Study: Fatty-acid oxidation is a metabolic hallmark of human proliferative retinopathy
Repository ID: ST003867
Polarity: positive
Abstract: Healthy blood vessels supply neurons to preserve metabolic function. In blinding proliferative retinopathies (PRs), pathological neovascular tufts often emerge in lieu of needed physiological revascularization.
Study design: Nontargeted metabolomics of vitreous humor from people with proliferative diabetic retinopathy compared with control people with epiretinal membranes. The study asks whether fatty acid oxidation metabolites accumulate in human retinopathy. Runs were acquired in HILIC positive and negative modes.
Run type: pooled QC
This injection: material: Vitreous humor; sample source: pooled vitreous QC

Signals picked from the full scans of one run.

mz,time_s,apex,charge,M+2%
453.189,114,5.3e5,-,-
332.171,114,4.1e5,-,-
201.112,114,3.3e5,-,-
437.268,114,2.9e5,-,-
359.207,114,2.4e5,-,-
372.239,114,2.3e5,-,-
404.229,114,2.3e5,-,-
429.191,114,2.2e5,-,-
144.982,114,1.7e5,-,-
379.225,114,1.3e5,-,-
274.165,114,7.9e5,-,-
345.264,114,5.8e5,-,-
107.070,114,4.9e5,-,-
289.274,114,4.6e5,-,-
355.225,114,4.2e5,-,-
272.150,114,3.8e5,-,-
320.171,114,3.4e5,-,-
131.071,114,3.3e5,-,-
455.167,114,2.5e5,-,-
244.155,114,1.9e5,-,-
148.069,114,1.3e5,-,-
367.212,114,1.1e5,-,-
91.054,115,1.2e6,-,-
239.128,115,5.7e5,-,-
429.228,115,3.9e5,-,-
132.081,115,2.5e5,-,-
376.234,115,2.4e5,-,-
364.234,115,1.5e5,-,-
246.171,115,1.4e5,-,-
416.201,115,7.7e5,-,-
354.286,115,3.8e5,-,-
459.250,115,3.1e5,-,-
117.091,115,2.8e5,-,-
488.302,115,2.8e5,-,-
416.235,115,2.7e5,-,-
349.238,115,2.4e5,-,-
414.257,115,2.4e5,-,-
307.228,115,2.3e5,-,-
421.233,115,2.3e5,-,-
415.437,115,1.6e5,-,-
185.097,115,1.5e5,-,-
414.249,115,1.4e5,-,-
108.058,115,1.4e5,-,-
129.055,116,1.3e6,-,-
103.801,116,1.2e6,-,-
299.163,116,7.3e5,-,-
402.286,116,5.0e5,-,-
104.052,116,4.0e5,-,-
255.123,116,3.5e5,-,-
115.054,116,2.5e5,-,-
446.255,116,2.3e5,-,-
81.034,116,2.3e5,-,-
385.259,116,1.9e5,-,-
340.358,117,5.3e5,-,-
275.259,117,4.4e5,-,-
260.150,117,3.9e5,-,-
360.275,117,3.7e5,-,-
343.249,117,2.6e5,-,-
414.985,117,2.1e5,-,-
514.317,117,2.0e5,-,-
102.092,117,2.0e5,-,-
215.089,117,1.4e5,-,-
256.228,117,5.8e5,-,-
278.160,117,3.0e5,-,-
320.208,117,2.7e5,-,-
273.134,117,2.6e5,-,-
342.228,117,2.2e5,-,-
186.186,117,2.1e5,-,-
441.218,117,1.8e5,-,-
375.202,117,1.8e5,-,-
229.180,117,1.6e5,-,-
245.118,117,8.5e4,-,-
204.124,117,8.0e4,-,-
193.159,118,1.5e6,1,-
163.148,118,1.3e6,1,-
227.165,118,9.1e5,-,-
181.159,118,8.3e5,-,-
254.212,118,6.5e5,-,-
450.271,118,6.0e5,-,-
218.118,118,5.5e5,-,-
450.234,118,5.3e5,-,-
392.229,118,4.0e5,-,-
331.131,118,3.2e5,-,-
128.107,118,3.2e5,-,-
368.317,118,3.1e5,-,-
242.176,118,3.1e5,-,-
272.223,118,2.5e5,-,-
432.255,118,2.4e5,-,-
321.316,118,2.4e5,-,-
213.103,118,2.3e5,-,-
267.207,118,1.7e5,-,-
278.111,118,1.4e5,-,-
211.170,118,1.6e6,-,-
175.149,118,1.2e6,1,-
237.185,118,7.7e5,-,-
149.133,118,6.9e5,-,-
136.022,118,5.6e5,-,-
94.065,118,5.3e5,-,-
224.165,118,4.6e5,-,-
431.385,118,4.3e5,-,-
245.175,118,4.1e5,-,-
252.145,118,2.6e5,-,-
192.151,118,2.0e5,-,-
312.327,118,2.0e5,-,-
247.227,119,4.2e5,-,-
325.238,119,4.0e5,-,-
170.154,119,3.8e5,-,-
234.134,119,3.1e5,-,-
131.086,119,2.7e5,-,-
190.123,119,2.7e5,-,-
381.218,119,2.6e5,-,-
508.312,119,2.1e5,-,-
409.176,119,1.6e5,-,-
201.164,119,1.1e5,-,-
295.228,119,4.4e5,-,-
315.181,119,3.0e5,-,-
153.128,119,2.8e5,-,-
332.208,119,2.7e5,-,-
408.310,119,2.4e5,-,-
355.296,119,2.2e5,-,-
310.311,119,2.2e5,-,-
302.088,119,1.7e5,-,-
334.311,119,1.2e5,-,-
130.087,119,1.2e5,-,-
284.295,120,9.8e5,1,-
401.338,120,8.1e5,1,-
431.317,120,5.6e5,1,-
437.268,120,3.0e5,1,-
324.203,120,1.6e5,-,-
207.175,120,1.5e5,-,-
346.223,120,1.4e5,-,-
374.255,120,1.3e5,-,-
170.027,120,1.3e5,-,-
165.164,120,9.2e4,-,-
399.323,120,1.5e6,1,-
279.020,120,6.8e5,-,-
404.302,120,5.6e5,-,-
282.280,120,4.7e5,-,-
405.241,120,3.6e5,-,-
292.176,120,2.4e5,-,-
390.314,120,2.1e5,-,-
409.257,120,2.0e5,-,-
315.144,120,1.3e5,-,-
407.238,120,1.1e5,-,-
378.213,120,1.1e5,-,-
336.202,121,8.4e5,1,-
329.158,121,2.3e5,-,-
97.101,121,9.2e5,-,-
337.330,121,7.5e5,-,-
80.050,121,7.4e5,-,-
212.201,121,6.9e5,-,-
491.174,121,6.3e5,1,91
395.364,121,4.5e5,-,-
101.096,121,4.5e5,-,-
82.065,121,3.8e5,-,-
229.121,121,3.1e5,-,-
208.191,121,2.6e5,-,-
509.185,121,2.3e5,-,-
341.158,121,2.2e5,-,-
81.045,121,2.1e5,-,-
288.181,121,2.1e5,-,-
495.168,121,1.9e5,-,-
364.234,121,1.9e5,-,-
333.301,121,1.8e5,-,-
451.165,121,1.7e5,-,-
454.193,121,1.7e5,-,-
350.327,121,1.4e5,-,-
362.182,121,8.9e4,-,-
352.322,122,1.7e6,1,-
373.202,122,9.1e5,1,-
149.060,122,7.9e5,-,-
348.203,122,6.2e5,-,-
118.086,122,5.9e5,-,-
381.226,122,4.8e5,-,-
508.437,122,4.8e5,1,-
286.145,122,4.2e5,-,-
376.320,122,4.0e5,-,-
423.273,122,3.8e5,-,-
393.208,122,3.5e5,-,-
319.300,122,2.5e5,-,-
511.182,122,2.2e5,-,-
276.145,122,1.2e5,-,-
152.107,122,1.2e6,-,-
228.233,122,9.1e5,-,-
448.234,122,6.2e5,1,-
223.989,122,5.4e5,-,-
319.285,122,4.0e5,-,-
312.254,122,3.6e5,-,-
331.176,122,2.6e5,-,-
375.322,122,2.4e5,-,-
420.235,122,1.5e5,-,-
262.166,122,1.4e5,-,-
142.123,123,1.5e6,-,-
171.102,123,1.1e6,-,-
304.176,123,8.4e5,-,-
255.123,123,7.1e5,-,-
326.306,123,6.0e5,-,-
93.070,123,4.9e5,-,-
306.155,123,4.0e5,-,-
143.107,123,3.5e5,-,-
173.118,123,3.3e5,-,-
141.091,123,1.7e6,-,-
139.076,123,1.6e6,-,-
109.065,123,1.5e6,-,-
123.117,123,1.1e6,-,-
165.091,123,1.0e6,-,-
345.276,123,1.0e6,-,-
395.221,123,9.2e5,1,-
125.060,123,8.6e5,-,-
369.265,123,7.1e5,-,-
223.133,123,6.8e5,-,-
253.144,123,6.7e5,-,-
197.118,123,6.2e5,-,-
185.118,123,6.1e5,-,-
163.112,123,5.7e5,-,-
269.139,123,5.4e5,-,-
207.138,123,5.3e5,-,-
251.128,123,5.1e5,-,-
131.071,123,4.8e5,-,-
287.150,123,4.6e5,-,-
325.202,123,4.1e5,-,-
159.117,123,4.1e5,-,-
475.205,123,3.9e5,-,-
205.123,123,3.6e5,-,-
308.295,123,3.5e5,-,-
105.070,123,3.5e5,-,-
269.175,123,3.3e5,-,-
329.233,123,3.3e5,-,-
191.107,123,3.2e5,-,-
399.275,123,3.1e5,-,-
265.144,123,2.9e5,-,-
233.154,123,2.9e5,-,-
350.306,123,2.8e5,-,-
370.332,123,2.8e5,-,-
313.165,123,2.7e5,-,-
367.249,123,2.5e5,-,-
265.181,123,2.4e5,-,-
237.113,123,2.4e5,-,-
325.165,123,2.2e5,-,-
327.181,123,2.1e5,-,-
351.254,123,2.0e5,-,-
353.197,123,2.0e5,-,-
223.097,123,1.9e5,-,-
95.086,124,1.7e6,-,-
526.433,124,1.5e6,1,-
200.201,124,1.5e6,-,-
372.348,124,1.4e6,-,-
254.212,124,1.4e6,-,-
183.078,124,1.4e6,-,-
139.112,124,1.3e6,-,-
482.406,124,1.3e6,-,-
296.259,124,1.2e6,-,-
167.107,124,1.2e6,-,-
419.220,124,1.2e6,1,-
214.181,124,1.1e6,-,-
179.107,124,1.1e6,-,-
193.123,124,1.1e6,-,-
149.096,124,1.1e6,-,-
199.047,124,1.1e6,-,-
283.155,124,1.0e6,-,-
415.317,124,1.0e6,-,-
309.207,124,1.0e6,-,-
135.117,124,9.9e5,-,-
437.375,124,9.9e5,-,-
294.243,124,9.7e5,-,-
381.312,124,9.5e5,-,-
127.076,124,9.5e5,-,-
101.060,124,9.4e5,-,-
251.165,124,9.4e5,-,-
327.217,124,9.4e5,-,-
241.144,124,9.3e5,-,-
99.044,124,9.3e5,-,-
347.259,124,9.2e5,1,-
133.101,124,9.1e5,-,-
81.070,124,8.8e5,-,-
263.238,124,8.8e5,-,-
438.380,124,8.6e5,-,-
387.275,124,8.5e5,-,-
267.160,124,8.4e5,-,-
540.448,124,8.3e5,-,-
151.112,124,7.6e5,-,-
151.076,124,7.6e5,-,-
473.208,124,7.2e5,-,-
339.217,124,7.1e5,-,-
99.081,124,7.1e5,-,-
147.117,124,7.1e5,-,-
229.144,124,7.1e5,-,-
237.149,124,7.0e5,-,-
584.475,124,6.9e5,-,-
213.113,124,6.8e5,-,-
355.285,124,6.6e5,-,-
177.128,124,6.6e5,-,-
209.118,124,6.6e5,-,-
468.391,124,6.5e5,-,-
452.374,124,6.2e5,-,-
418.281,124,6.2e5,-,-
210.186,124,6.1e5,-,-
376.270,124,6.0e5,-,-
255.160,124,6.0e5,-,-
363.217,124,6.0e5,-,-
512.417,124,6.0e5,-,-
183.138,124,5.9e5,-,-
496.422,124,5.9e5,-,-
301.165,124,5.8e5,-,-
365.233,124,5.7e5,-,-
268.228,124,5.7e5,-,-
149.133,124,5.7e5,-,-
195.102,124,5.6e5,-,-
165.128,124,5.6e5,-,-
424.364,124,5.6e5,-,-
293.212,124,5.5e5,-,-
127.112,124,5.4e5,-,-
225.113,124,5.3e5,-,-
381.264,124,5.3e5,-,-
272.223,124,5.3e5,-,-
231.123,124,5.2e5,-,-
347.244,124,5.2e5,-,-
129.091,124,5.1e5,-,-
310.238,124,5.0e5,-,-
229.180,124,5.0e5,-,-
151.148,124,4.9e5,-,-
429.192,124,4.9e5,-,-
257.139,124,4.8e5,-,-
418.317,124,4.8e5,-,-
167.071,124,4.8e5,-,-
259.202,124,4.7e5,-,-
185.081,124,4.7e5,-,-
179.143,124,4.7e5,-,-
583.257,124,4.7e5,-,-
258.207,124,4.6e5,-,-
271.155,124,4.6e5,-,-
285.170,124,4.6e5,-,-
273.170,124,4.6e5,-,-
113.096,124,4.6e5,-,-
259.155,124,4.5e5,-,-
218.154,124,4.5e5,-,-
292.228,124,4.5e5,-,-
239.201,124,4.4e5,-,-
340.133,124,4.4e5,-,-
426.359,124,4.3e5,-,-
353.270,124,4.3e5,-,-
301.090,124,4.3e5,-,-
243.123,124,4.2e5,-,-
249.149,124,4.1e5,-,-
197.154,124,4.1e5,-,-
210.149,124,3.9e5,-,-
452.395,124,3.9e5,-,-
281.248,124,3.7e5,-,-
180.175,124,3.7e5,-,-
161.133,124,3.6e5,-,-
185.129,124,3.6e5,-,-
83.086,124,3.6e5,-,-
221.154,124,3.5e5,-,-
373.296,124,3.5e5,-,-
235.133,124,3.5e5,-,-
184.170,124,3.5e5,-,-
307.191,124,3.5e5,-,-
215.128,124,3.5e5,-,-
321.207,124,3.5e5,-,-
253.163,124,3.4e5,-,-
219.138,124,3.4e5,-,-
471.380,124,3.4e5,-,-
267.196,124,3.4e5,-,-
242.176,124,3.3e5,-,-
137.060,124,3.2e5,-,-
187.097,124,3.2e5,-,-
156.041,124,3.2e5,-,-
161.096,124,3.2e5,-,-
397.306,124,3.2e5,-,-
454.258,124,3.2e5,-,-
295.155,124,3.2e5,-,-
363.254,124,3.2e5,-,-
313.129,124,3.2e5,-,-
239.165,124,3.1e5,-,-
281.175,124,3.1e5,-,-
165.164,124,3.0e5,-,-
137.133,124,3.0e5,-,-
121.065,124,3.0e5,-,-
325.249,124,3.0e5,-,-
95.049,124,3.0e5,-,-
311.186,124,3.0e5,-,-
221.118,124,2.9e5,-,-
131.086,124,2.9e5,-,-
154.123,124,2.9e5,-,-
110.060,124,2.9e5,-,-
289.181,124,2.9e5,-,-
177.091,124,2.8e5,-,-
383.244,124,2.8e5,-,-
221.191,124,2.7e5,-,-
217.159,124,2.7e5,-,-
273.185,124,2.6e5,-,-
357.228,124,2.6e5,-,-
381.205,124,2.6e5,-,-
345.183,124,2.6e5,-,-
213.149,124,2.6e5,-,-
355.212,124,2.5e5,-,-
189.128,124,2.4e5,-,-
350.218,124,2.4e5,-,-
243.160,124,2.4e5,-,-
216.160,124,2.4e5,-,-
